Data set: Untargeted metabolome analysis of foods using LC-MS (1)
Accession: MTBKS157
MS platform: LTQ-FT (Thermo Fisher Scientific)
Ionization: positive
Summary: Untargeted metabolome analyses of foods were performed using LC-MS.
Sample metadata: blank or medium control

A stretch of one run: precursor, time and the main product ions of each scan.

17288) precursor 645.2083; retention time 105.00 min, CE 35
strong (>30%): 356.0584 357.1213 372.1202 373.2191 374.0018 446.0202 447.0712 448.0391 595.4432 627.1896
medium (5-30%): 222.9823 298.1943 299.7332 302.3694 308.8931 358.1810 371.1252 379.2568 397.2242 429.3150 491.1274 627.9800

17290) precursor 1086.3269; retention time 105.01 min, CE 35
strong (>30%): 355.0609 429.0061 430.1573 700.6448 739.9172 791.1410 1052.5743 1058.7161
medium (5-30%): 559.5758 699.3843 881.7180

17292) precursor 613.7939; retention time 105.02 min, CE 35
strong (>30%): 469.9143 516.4937

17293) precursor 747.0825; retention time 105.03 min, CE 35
strong (>30%): 201.3447

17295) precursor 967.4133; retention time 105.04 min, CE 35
strong (>30%): 510.8812

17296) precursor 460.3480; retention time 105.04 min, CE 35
strong (>30%): 385.6407 419.2722

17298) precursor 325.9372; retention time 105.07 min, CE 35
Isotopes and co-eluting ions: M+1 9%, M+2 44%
strong (>30%): 269.1310
medium (5-30%): 251.0132 279.7262 281.2247 284.7992

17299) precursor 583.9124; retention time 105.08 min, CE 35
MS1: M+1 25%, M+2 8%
strong (>30%): 556.1075
medium (5-30%): 406.0738 495.4857

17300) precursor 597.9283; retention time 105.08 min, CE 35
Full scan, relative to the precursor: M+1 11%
strong (>30%): 328.1748 556.7044 570.6568

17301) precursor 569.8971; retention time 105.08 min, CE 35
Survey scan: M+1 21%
strong (>30%): 285.0087 528.8941 552.4554 553.3453
medium (5-30%): 223.8423

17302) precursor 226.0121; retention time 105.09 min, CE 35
strong (>30%): 184.8884
medium (5-30%): 179.7414 184.1528 206.1996

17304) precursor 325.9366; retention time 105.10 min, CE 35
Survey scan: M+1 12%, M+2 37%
strong (>30%): 269.2490 284.7651
medium (5-30%): 213.2705 268.2466 270.2318 308.2728
weak (<5%): 264.7896 298.7509 303.0750

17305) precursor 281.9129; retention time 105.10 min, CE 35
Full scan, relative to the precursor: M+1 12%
strong (>30%): 240.8635
medium (5-30%): 247.3028 265.1454
weak (<5%): 261.0973

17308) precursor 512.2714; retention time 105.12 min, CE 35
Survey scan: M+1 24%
strong (>30%): 394.1996 470.8834 489.1901 491.8044 495.6619
medium (5-30%): 318.1815 454.2595 465.7285 467.0462 468.8506 471.8622

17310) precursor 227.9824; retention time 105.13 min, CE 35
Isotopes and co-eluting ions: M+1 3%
strong (>30%): 186.8503
weak (<5%): 207.4115

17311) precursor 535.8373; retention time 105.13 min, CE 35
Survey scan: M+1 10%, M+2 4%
strong (>30%): 423.3942 521.2076
medium (5-30%): 424.2519 437.3689 494.7705 499.2438

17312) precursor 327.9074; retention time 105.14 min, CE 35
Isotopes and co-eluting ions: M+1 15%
strong (>30%): 286.8589
medium (5-30%): 260.8225 304.8102 307.1269 311.3489 314.2978 315.8512
weak (<5%): 133.0902 242.7890 256.9131

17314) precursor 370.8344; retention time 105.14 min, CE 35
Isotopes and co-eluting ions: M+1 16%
strong (>30%): 329.8264
medium (5-30%): 347.6974

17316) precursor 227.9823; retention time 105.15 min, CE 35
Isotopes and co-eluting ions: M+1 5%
strong (>30%): 186.9274

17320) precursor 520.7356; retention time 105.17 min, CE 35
strong (>30%): 479.7554 500.4249
medium (5-30%): 385.9882 477.0127 478.1947

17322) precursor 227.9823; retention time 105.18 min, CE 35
strong (>30%): 186.9199
weak (<5%): 207.2391

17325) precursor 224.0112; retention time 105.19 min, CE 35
strong (>30%): 182.9980
medium (5-30%): 200.8433
weak (<5%): 179.8626 188.2126 202.9785

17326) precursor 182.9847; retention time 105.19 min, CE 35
strong (>30%): 141.8537

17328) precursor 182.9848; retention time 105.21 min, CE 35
strong (>30%): 141.8550

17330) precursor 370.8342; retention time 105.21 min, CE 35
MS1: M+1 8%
strong (>30%): 329.8891
medium (5-30%): 347.7590

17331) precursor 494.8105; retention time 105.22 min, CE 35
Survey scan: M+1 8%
strong (>30%): 453.8971
medium (5-30%): 471.5401

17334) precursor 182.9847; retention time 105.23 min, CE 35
strong (>30%): 141.8500

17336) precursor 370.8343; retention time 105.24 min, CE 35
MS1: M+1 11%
strong (>30%): 329.8563
medium (5-30%): 347.7965
weak (<5%): 349.8546

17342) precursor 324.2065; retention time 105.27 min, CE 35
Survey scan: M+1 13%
strong (>30%): 268.2660
medium (5-30%): 303.8545
weak (<5%): 212.1500

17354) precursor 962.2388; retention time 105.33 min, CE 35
strong (>30%): 661.7050 872.3277

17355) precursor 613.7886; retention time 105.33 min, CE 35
strong (>30%): 572.6722
medium (5-30%): 493.7419 555.2000 557.1016 557.7071 577.2271 593.0646 600.1932

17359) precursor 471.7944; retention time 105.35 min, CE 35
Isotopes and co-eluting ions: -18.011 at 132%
strong (>30%): 425.7937 431.7674 451.4642 453.7489 457.8188 460.2411
medium (5-30%): 173.8633 217.8362 261.9515 262.9311 277.1167 398.3177 415.9112 435.4104 439.0461 444.6963 447.0291 449.8897
weak (<5%): 276.0968 380.1638

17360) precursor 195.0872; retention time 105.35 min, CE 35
strong (>30%): 137.9374 176.9727
medium (5-30%): 124.8811 138.9277 153.1383 154.1215 186.0271
weak (<5%): 152.0364 167.0607

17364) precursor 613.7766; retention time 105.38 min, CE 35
strong (>30%): 523.7242 537.7056 550.4864 555.0895 572.8915 577.2736 593.0222
medium (5-30%): 540.1754 541.7893 552.8792 555.8250 569.6232 590.2094 590.8896 600.5627

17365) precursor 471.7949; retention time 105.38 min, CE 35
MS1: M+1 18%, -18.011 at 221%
strong (>30%): 426.1117 430.1175 431.8264 451.3330 453.7179
medium (5-30%): 217.7873 391.4208 430.9459 449.4024 450.6572 458.3496 460.1808
weak (<5%): 457.0463

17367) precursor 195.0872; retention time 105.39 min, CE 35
strong (>30%): 137.9909 176.8795
medium (5-30%): 139.0668 151.0638 153.0138 167.0594
weak (<5%): 151.9494 153.9509

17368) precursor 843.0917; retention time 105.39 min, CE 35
strong (>30%): 713.8445 725.5837 752.7065 753.5679 769.4889 801.5358 833.5121
medium (5-30%): 446.8047

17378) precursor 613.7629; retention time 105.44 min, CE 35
strong (>30%): 523.8560 547.0577 551.7582 572.5613 576.7912 590.2778 595.9576
medium (5-30%): 308.3325 415.1982 425.1518 482.5155 524.9139 540.5693 549.1387 557.0019 567.6025 568.2890 569.3984 581.8133 602.0490 604.3721

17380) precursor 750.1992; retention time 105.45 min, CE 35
strong (>30%): 659.7319 660.7836 669.7645 676.6127 706.5569 713.3066 718.4742 720.3564 728.1853 729.3289
medium (5-30%): 453.9805 527.0098 645.7551 661.6968 662.9207 670.6874 675.6599 677.6112 731.9395 734.9400 737.4269

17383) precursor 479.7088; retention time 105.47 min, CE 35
strong (>30%): 389.8937 434.7920 435.8531
medium (5-30%): 407.8870 436.7881 458.9950
weak (<5%): 385.2117 438.3332 456.1154 462.1555 470.2574

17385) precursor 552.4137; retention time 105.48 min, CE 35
strong (>30%): 471.9885 477.8663 507.6646 509.0185 530.3233 534.6410 536.6136
medium (5-30%): 405.1171 408.9302 433.4028 451.8741 506.7596 510.2540 514.4767 517.1874 520.6168 523.6234 524.6740 528.5800 531.6791 537.9538 541.1491

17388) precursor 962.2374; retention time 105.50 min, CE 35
strong (>30%): 763.1168 832.6400 856.8163 903.6342 917.4880 958.2209
medium (5-30%): 771.6974

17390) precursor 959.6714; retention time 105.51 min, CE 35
strong (>30%): 879.6689 922.6194

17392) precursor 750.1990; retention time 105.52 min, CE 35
strong (>30%): 713.0945 741.1534
medium (5-30%): 449.0717 606.6436 659.9538 694.5729 705.9079 722.3904 724.2451 729.7792 731.8233

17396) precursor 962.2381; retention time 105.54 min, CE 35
strong (>30%): 918.5568 925.3006
medium (5-30%): 670.9713 746.6017

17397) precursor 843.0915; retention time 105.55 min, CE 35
strong (>30%): 542.7060 713.7669 752.6537 768.5611 769.5995 798.4194 820.5444 828.6754 830.9444
medium (5-30%): 576.2938 735.9657 753.6660 772.4516 800.9120 824.2916

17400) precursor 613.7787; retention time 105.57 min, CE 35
strong (>30%): 393.2021 523.8486 533.4085 534.2089 557.2990 562.0854 572.2147 593.3729 605.2805
medium (5-30%): 357.7004 492.5970 569.8890 572.8535 581.0663 586.5751 590.8017 591.5897 595.5813 596.2474 600.5240 603.8727
weak (<5%): 597.8793

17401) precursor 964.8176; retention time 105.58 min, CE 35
strong (>30%): 921.6765 924.7933

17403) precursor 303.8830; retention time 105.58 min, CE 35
strong (>30%): 262.9016
medium (5-30%): 224.0435 275.1323 289.3550
weak (<5%): 218.0751

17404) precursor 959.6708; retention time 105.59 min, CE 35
strong (>30%): 410.8259 584.4423 826.4650 869.6245 870.5673 872.3927

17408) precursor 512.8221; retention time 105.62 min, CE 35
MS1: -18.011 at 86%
strong (>30%): 453.8957 467.0273 468.5367 471.9706 475.6726
medium (5-30%): 364.3294 434.0467 469.5042 489.3279 490.4630
weak (<5%): 290.9540 383.0217 440.8215 495.2047 501.3798

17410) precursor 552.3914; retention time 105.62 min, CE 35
strong (>30%): 477.7988 508.7770 516.0767 533.2578 541.1371
medium (5-30%): 258.9978 412.1869 423.2023 465.7590 472.5078 504.0181 506.9910 508.0261 510.0789 523.8054 535.1323
weak (<5%): 386.4119

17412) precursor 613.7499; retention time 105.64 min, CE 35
strong (>30%): 523.8591 572.4642 591.7173
medium (5-30%): 268.0329 419.7090 473.2794 479.0881 485.4947 542.0055 568.8201 573.4797 585.8183 593.6955 595.0858
weak (<5%): 525.0877 554.6963

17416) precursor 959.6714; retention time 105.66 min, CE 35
strong (>30%): 309.0752

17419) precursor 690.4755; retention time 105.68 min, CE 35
strong (>30%): 542.8264 558.3751 610.8785 616.0425 644.5743 648.8281 653.1524 662.7286 666.6053 667.4193 675.4382
medium (5-30%): 220.2651 614.7559 643.8742 651.1992

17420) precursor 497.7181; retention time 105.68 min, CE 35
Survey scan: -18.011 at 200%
strong (>30%): 453.1158 479.8708 489.8540
medium (5-30%): 346.8501 391.7733 424.0677 435.8404 454.0398 456.9377 457.8824 461.4615 470.0331 483.4605 488.5333

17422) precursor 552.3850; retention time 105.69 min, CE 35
strong (>30%): 477.7247 507.8619 529.6378 533.7464 537.6959
medium (5-30%): 377.8991 408.9586 423.0163 440.0225 461.8483 462.7927 506.5369 510.8578 514.7537 515.8099 521.4827 524.8688 531.1093 534.5069 542.1191
weak (<5%): 488.4521

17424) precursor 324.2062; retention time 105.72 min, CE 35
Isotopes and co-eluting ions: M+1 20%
strong (>30%): 268.1837
medium (5-30%): 315.8924

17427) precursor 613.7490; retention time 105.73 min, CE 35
strong (>30%): 553.8635

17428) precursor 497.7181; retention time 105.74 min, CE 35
strong (>30%): 215.3982

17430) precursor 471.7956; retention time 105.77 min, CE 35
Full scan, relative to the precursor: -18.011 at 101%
strong (>30%): 454.0170
medium (5-30%): 431.8702 434.3662 443.9434 449.2330 450.8609 459.7127 462.8381 466.9758

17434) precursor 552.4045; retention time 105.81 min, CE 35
strong (>30%): 539.1812
medium (5-30%): 461.5929

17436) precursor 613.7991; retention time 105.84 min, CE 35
strong (>30%): 523.8378
